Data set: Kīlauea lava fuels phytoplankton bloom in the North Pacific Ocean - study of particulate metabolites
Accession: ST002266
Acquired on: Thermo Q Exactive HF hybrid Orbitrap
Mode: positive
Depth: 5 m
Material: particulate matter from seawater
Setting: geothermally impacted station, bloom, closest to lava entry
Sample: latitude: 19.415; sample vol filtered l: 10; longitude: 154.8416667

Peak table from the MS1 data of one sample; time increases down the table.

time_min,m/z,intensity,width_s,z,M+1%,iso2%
14.08,199.988,2.0e5,53,-,-,-
14.09,124.043,6.5e4,1,-,-,-
14.10,91.030,1.3e5,2,-,-,-
14.10,144.970,4.4e4,4,-,-,-
14.10,216.096,5.7e4,20,-,-,-
14.12,111.021,3.5e5,2,-,-,-
14.12,233.872,1.8e5,335,-,-,-
14.12,205.017,1.8e5,302,-,-,-
14.12,91.030,1.1e5,1,-,-,-
14.14,91.030,1.5e5,3,-,-,-
14.16,308.763,4.6e4,188,-,-,-
14.19,537.536,5.8e4,15,1,52,-
14.20,91.030,1.4e5,4,-,-,-
14.20,105.045,1.2e5,9,-,-,-
14.21,111.021,3.5e5,6,-,-,-
14.23,144.994,5.6e4,7,-,-,-
14.28,536.166,2.1e5,3,1,43,25
14.30,92.037,4.6e5,442,-,-,-
14.30,91.030,1.4e5,8,-,-,-
14.31,103.956,2.6e5,26,-,-,-
14.31,111.021,3.4e5,5,-,-,-
14.32,156.991,7.8e4,53,-,-,-
14.33,144.993,4.5e4,1,-,-,-
14.34,111.021,3.2e5,2,-,-,-
14.36,214.986,4.0e4,48,-,-,-
14.39,310.863,3.9e4,27,-,-,-
14.41,105.045,1.1e5,6,-,-,-
14.42,144.994,5.0e4,3,-,-,-
14.43,559.518,1.1e5,4,1,41,-
14.43,582.594,6.3e4,3,1,36,-
14.43,216.096,5.1e4,15,-,-,-
14.45,547.400,4.8e4,3,-,-,-
14.46,91.030,1.5e5,4,-,-,-
14.46,111.021,3.5e5,6,-,-,-
14.48,293.827,5.9e4,159,-,-,-
14.49,105.045,1.2e5,4,-,-,-
14.50,111.021,3.2e5,6,-,-,-
14.50,565.567,5.3e4,19,-,-,-
14.52,91.030,1.2e5,3,-,-,-
14.58,103.956,2.5e5,6,-,-,-
14.58,91.030,1.3e5,3,-,-,-
14.58,144.995,4.9e4,8,-,-,-
14.60,144.971,5.7e4,7,-,-,-
14.60,105.045,1.2e5,15,-,-,-
14.61,91.030,1.2e5,1,-,-,-
14.63,91.030,1.4e5,2,-,-,-
14.64,520.437,5.6e4,3,1,40,-
14.66,91.030,1.3e5,4,-,-,-
14.67,512.504,6.8e4,5,1,40,-
14.68,111.021,3.5e5,6,-,-,-
14.71,111.021,2.6e5,1,-,-,-
14.73,111.021,2.9e5,2,-,-,-
14.73,144.994,6.3e4,6,-,-,-
14.75,610.185,6.1e4,3,1,55,32
14.79,587.549,9.1e4,5,1,40,-
14.79,610.625,5.6e4,4,-,-,-
14.79,91.030,1.3e5,6,-,-,-
14.80,216.096,5.9e4,26,-,-,-
14.81,105.045,1.1e5,6,-,-,-
14.83,144.970,5.5e4,2,-,-,-
14.83,183.034,4.1e4,193,-,-,-
14.84,291.830,1.2e5,256,-,-,-
14.86,91.030,1.4e5,4,-,-,-
14.86,115.059,4.3e4,6,-,-,-
14.87,111.021,2.8e5,3,-,-,-
14.87,105.045,1.2e5,6,-,-,-
14.88,91.030,1.4e5,3,-,-,-
14.91,680.481,2.7e5,3,1,45,11
14.91,708.512,1.9e5,3,1,50,14
14.91,685.436,4.4e4,3,1,58,-
14.93,91.030,1.4e5,2,-,-,-
14.96,111.021,2.9e5,7,-,-,-
14.99,105.045,1.1e5,4,-,-,-
14.99,91.030,1.3e5,3,-,-,-
15.06,105.045,1.1e5,4,-,-,-
15.07,111.021,2.8e5,2,-,-,-
15.10,105.045,1.1e5,5,-,-,-
15.10,216.096,5.3e4,42,-,-,-
15.11,111.021,2.6e5,3,-,-,-
15.13,593.598,2.4e5,6,1,44,9
15.16,111.021,2.6e5,8,-,-,-
15.16,349.789,4.3e4,132,-,-,-
15.17,105.045,1.1e5,1,-,-,-
15.19,91.030,1.4e5,11,-,-,-
15.19,116.144,5.1e4,790,-,-,-
15.19,182.033,3.0e5,434,1,7,-
15.19,106.053,5.1e4,245,-,-,-
15.20,105.045,1.1e5,4,-,-,-
15.23,91.030,1.2e5,5,-,-,-
15.24,144.970,6.6e4,2,-,-,-
15.24,540.536,6.8e4,7,1,43,-
15.30,91.030,1.3e5,2,-,-,-
15.31,105.045,1.2e5,5,-,-,-
15.31,111.021,2.6e5,3,-,-,-
15.32,750.408,6.1e4,4,1,46,46
15.33,144.993,5.8e4,4,-,-,-
15.33,104.037,5.7e4,340,-,-,-
15.35,111.021,2.4e5,3,-,-,-
15.35,91.030,1.3e5,9,-,-,-
15.39,111.021,2.4e5,2,-,-,-
15.39,105.045,1.2e5,10,-,-,-
15.45,152.057,5.0e4,224,-,-,-
15.49,111.021,2.3e5,13,-,-,-
15.49,248.170,4.2e4,219,-,-,-
15.51,111.541,6.9e4,24,-,-,-
15.52,105.045,1.2e5,8,-,-,-
15.56,91.030,1.3e5,8,-,-,-
15.58,164.921,7.9e4,153,-,-,-
15.59,144.968,4.7e4,15,-,-,-
15.61,91.030,1.2e5,1,-,-,-
15.63,91.030,1.3e5,93,-,-,-
15.64,724.975,4.8e4,154,-,-,-
15.64,714.029,4.6e4,184,-,-,-
15.66,115.060,3.8e4,22,-,-,-
15.67,105.045,1.0e5,3,-,-,-
15.71,720.020,7.8e4,190,-,-,-
15.72,216.096,4.6e4,60,-,-,-
15.76,105.045,1.1e5,5,-,-,-
15.76,718.023,9.6e4,205,-,-,-
15.76,338.050,4.9e4,196,-,-,-
15.77,314.779,4.0e4,91,-,-,-
15.78,194.010,8.8e4,195,-,-,-
15.79,184.030,1.3e5,362,-,-,-
15.79,275.853,5.3e4,135,-,-,-
15.81,105.045,1.0e5,3,-,-,-
15.81,115.557,5.4e4,127,-,-,-
15.82,144.994,5.2e4,7,-,-,-
15.84,717.062,6.6e4,198,-,-,-
15.90,711.070,1.2e5,217,-,-,-
15.90,105.045,1.0e5,5,-,-,-
15.96,713.067,1.5e5,211,-,-,-
15.96,105.045,1.0e5,7,-,-,-
15.96,709.073,6.8e4,186,-,-,-
15.96,722.017,4.6e4,201,-,-,-
16.04,144.996,3.9e4,9,-,-,-
16.08,105.045,9.4e4,3,-,-,-
16.10,144.994,4.9e4,5,-,-,-
16.13,105.045,1.0e5,8,-,-,-
16.14,343.006,5.9e4,187,-,-,-
16.18,144.996,4.4e4,6,-,-,-
16.23,217.894,5.8e4,161,-,-,-
16.23,144.970,5.2e4,3,-,-,-
16.23,105.045,9.3e4,2,-,-,-
16.26,144.995,4.8e4,8,-,-,-
16.28,200.962,6.6e4,171,-,-,-
16.28,340.047,4.2e4,175,-,-,-
16.29,144.971,4.7e4,4,-,-,-
16.30,215.897,5.0e4,164,-,-,-
16.31,114.559,2.6e5,228,-,-,-
16.31,196.007,6.5e4,194,-,-,-
16.39,715.064,1.2e5,211,-,-,-
16.41,297.936,5.0e4,79,-,-,-
16.43,105.045,9.8e4,17,-,-,-
16.46,224.989,4.0e4,216,-,-,-
16.50,144.994,5.2e4,5,-,-,-
16.57,105.045,9.7e4,3,-,-,-
16.63,144.994,4.5e4,3,-,-,-
16.66,105.045,9.1e4,61,-,-,-
16.70,354.932,5.4e4,202,-,-,-
16.77,144.970,4.7e4,3,-,-,-
16.88,198.965,8.2e4,174,-,-,-
16.97,144.968,3.9e4,6,-,-,-
16.99,144.996,4.7e4,5,-,-,-
17.07,144.995,4.8e4,5,-,-,-
17.13,144.993,4.7e4,3,-,-,-
17.29,179.064,4.7e4,141,-,-,-
17.30,104.107,1.7e5,121,-,-,-
17.30,199.181,1.1e5,46,-,-,-
17.30,101.080,5.6e4,99,-,-,-
17.31,171.149,7.1e5,70,1,9,-
17.31,144.138,7.9e4,56,-,-,-
17.31,198.185,5.5e4,21,-,-,-
17.31,186.185,5.3e4,35,-,-,-
17.32,187.126,9.2e4,55,-,-,-
17.32,250.988,6.5e4,144,-,-,-
17.32,228.232,5.7e4,22,1,18,-
17.32,140.143,4.7e4,56,-,-,-
17.36,110.522,4.8e4,3,-,-,-
17.40,281.958,4.1e4,73,-,-,-
17.45,158.154,9.4e4,180,-,-,-
17.46,144.971,6.8e4,2,-,-,-
17.46,144.996,4.1e4,13,-,-,-
17.49,169.089,3.8e4,57,-,-,-
17.55,144.970,4.7e4,3,-,-,-
17.62,94.546,7.5e4,8,-,-,-
17.65,144.970,3.9e4,2,-,-,-
17.68,94.547,7.3e4,12,-,-,-
17.73,174.128,5.3e4,281,-,-,-
17.75,309.131,4.3e4,55,-,-,-
17.76,345.003,4.4e4,207,-,-,-
17.76,94.546,8.6e4,4,-,-,-
17.77,716.026,8.3e4,203,-,-,-
17.77,262.926,6.3e4,46,-,-,-
17.78,110.522,3.9e4,3,-,-,-
17.82,94.546,7.2e4,5,-,-,-
17.82,126.103,4.1e4,2,-,-,-
17.82,110.522,4.1e4,3,-,-,-
17.83,162.907,7.5e4,45,-,-,-
17.86,96.922,5.8e4,87,-,-,-
17.86,180.873,1.2e5,53,-,-,-
